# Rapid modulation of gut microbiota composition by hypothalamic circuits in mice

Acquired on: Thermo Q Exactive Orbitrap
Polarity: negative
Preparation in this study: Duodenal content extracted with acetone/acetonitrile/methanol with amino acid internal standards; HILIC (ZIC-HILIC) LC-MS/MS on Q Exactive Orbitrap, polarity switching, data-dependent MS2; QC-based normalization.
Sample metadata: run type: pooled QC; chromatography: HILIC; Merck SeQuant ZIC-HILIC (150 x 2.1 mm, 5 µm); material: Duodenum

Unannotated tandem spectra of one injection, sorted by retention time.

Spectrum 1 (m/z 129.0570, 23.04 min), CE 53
{52.4267, 19}
{69.5882, 19}
{72.5664, 18}
{80.5861, 21}
{84.9439, 100}
{87.7904, 19}
{91.9901, 26}
{104.8937, 22}
{106.2808, 21}
{107.4619, 19}
{113.6807, 20}

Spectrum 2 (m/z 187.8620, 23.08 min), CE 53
{61.9883, 100}
{141.8695, 66}
{159.8801, 45}
{187.8618, 6}

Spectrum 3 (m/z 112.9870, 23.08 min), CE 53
{68.9958, 100}
{112.9871, 4}

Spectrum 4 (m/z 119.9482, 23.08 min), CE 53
{61.9883, 100}
{71.6279, 4}
{74.6320, 4}

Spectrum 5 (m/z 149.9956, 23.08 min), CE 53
{51.1536, 79}
{55.7555, 84}
{58.5685, 71}
{81.7167, 84}
{140.7517, 100}
{143.5993, 92}

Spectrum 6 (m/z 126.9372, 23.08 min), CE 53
{53.5038, 11}
{59.7748, 15}
{82.9465, 100}
{84.5731, 14}
{87.2398, 15}

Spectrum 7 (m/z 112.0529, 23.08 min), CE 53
{52.5040, 7}
{82.5449, 7}
{91.9894, 11}
{99.2888, 7}
{103.4162, 8}
{112.0530, 100}

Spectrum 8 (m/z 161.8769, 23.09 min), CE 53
{113.8509, 28}
{140.0454, 30}
{143.8667, 100}
{161.8770, 77}

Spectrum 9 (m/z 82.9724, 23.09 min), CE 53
{55.3743, 77}
{61.3680, 89}
{65.9243, 100}
{72.8242, 96}

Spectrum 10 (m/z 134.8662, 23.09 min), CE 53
{65.0145, 36}
{66.0099, 11}
{89.0255, 28}
{92.0261, 100}
{106.0298, 10}
{134.8667, 57}

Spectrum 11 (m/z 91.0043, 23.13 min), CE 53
{51.6408, 70}
{66.7061, 69}
{78.0184, 81}
{79.8751, 100}
{87.8989, 84}

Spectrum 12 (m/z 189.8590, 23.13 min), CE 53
{61.9883, 100}
{143.8665, 64}
{161.8771, 45}
{189.8595, 5}

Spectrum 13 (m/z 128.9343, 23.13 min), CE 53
{55.4449, 20}
{61.7367, 21}
{61.7473, 19}
{69.2776, 18}
{78.1975, 21}
{84.9437, 100}
{91.9908, 30}

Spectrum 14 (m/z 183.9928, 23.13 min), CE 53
{57.9756, 28}
{68.9958, 100}
{69.9992, 62}
{83.0985, 13}
{91.9909, 16}
{112.1320, 13}
{113.9903, 26}

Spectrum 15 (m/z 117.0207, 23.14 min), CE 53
{73.0296, 100}
{91.9890, 25}
{91.9939, 22}
{99.9270, 25}

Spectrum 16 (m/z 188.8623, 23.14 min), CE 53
{55.0744, 21}
{61.9886, 100}
{124.8935, 30}
{142.8711, 47}

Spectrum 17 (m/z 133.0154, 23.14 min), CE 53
{68.9962, 100}
{71.0142, 33}
{73.0804, 28}
{91.9890, 34}
{91.9943, 35}

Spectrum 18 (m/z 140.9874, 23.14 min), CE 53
{52.2156, 64}
{64.9755, 75}
{82.8373, 70}
{87.9724, 71}
{91.9906, 100}
{120.1650, 73}

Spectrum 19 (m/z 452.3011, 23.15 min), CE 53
{61.9886, 32}
{79.0721, 23}
{91.9915, 100}
{128.1078, 34}
{247.0509, 29}
{369.8764, 31}

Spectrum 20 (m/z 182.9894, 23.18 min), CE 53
{68.9958, 100}
{112.9871, 22}

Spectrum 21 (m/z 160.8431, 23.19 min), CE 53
{70.0852, 4}
{91.9921, 7}
{116.9303, 3}
{123.0209, 3}
{160.8434, 100}

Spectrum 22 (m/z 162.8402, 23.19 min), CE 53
{60.6282, 4}
{61.9883, 20}
{83.1639, 4}
{91.9898, 6}
{131.2543, 4}
{133.3461, 4}
{162.8404, 100}

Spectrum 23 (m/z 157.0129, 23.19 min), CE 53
{63.1871, 24}
{69.2976, 29}
{88.2630, 36}
{89.0252, 100}
{115.4971, 27}
{153.2028, 33}

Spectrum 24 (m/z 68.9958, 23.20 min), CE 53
{51.1897, 88}
{63.6373, 100}

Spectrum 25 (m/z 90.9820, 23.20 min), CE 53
{51.4579, 99}
{54.0563, 100}
{61.7208, 95}
{62.1981, 86}
{67.6125, 87}
{71.6330, 92}
{72.7913, 100}

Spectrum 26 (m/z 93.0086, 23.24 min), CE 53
{53.1388, 91}
{85.1233, 100}

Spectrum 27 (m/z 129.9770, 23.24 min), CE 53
{59.3000, 3}
{61.9883, 100}

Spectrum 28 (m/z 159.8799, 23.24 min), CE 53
{61.9884, 59}
{91.9897, 13}
{141.8695, 100}
{144.1655, 13}
{159.8803, 57}

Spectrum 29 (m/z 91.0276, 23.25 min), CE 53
{54.6285, 98}
{55.2814, 88}
{56.0803, 100}
{74.5722, 95}

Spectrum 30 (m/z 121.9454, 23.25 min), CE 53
{58.0557, 9}
{61.9883, 100}
{91.9918, 26}
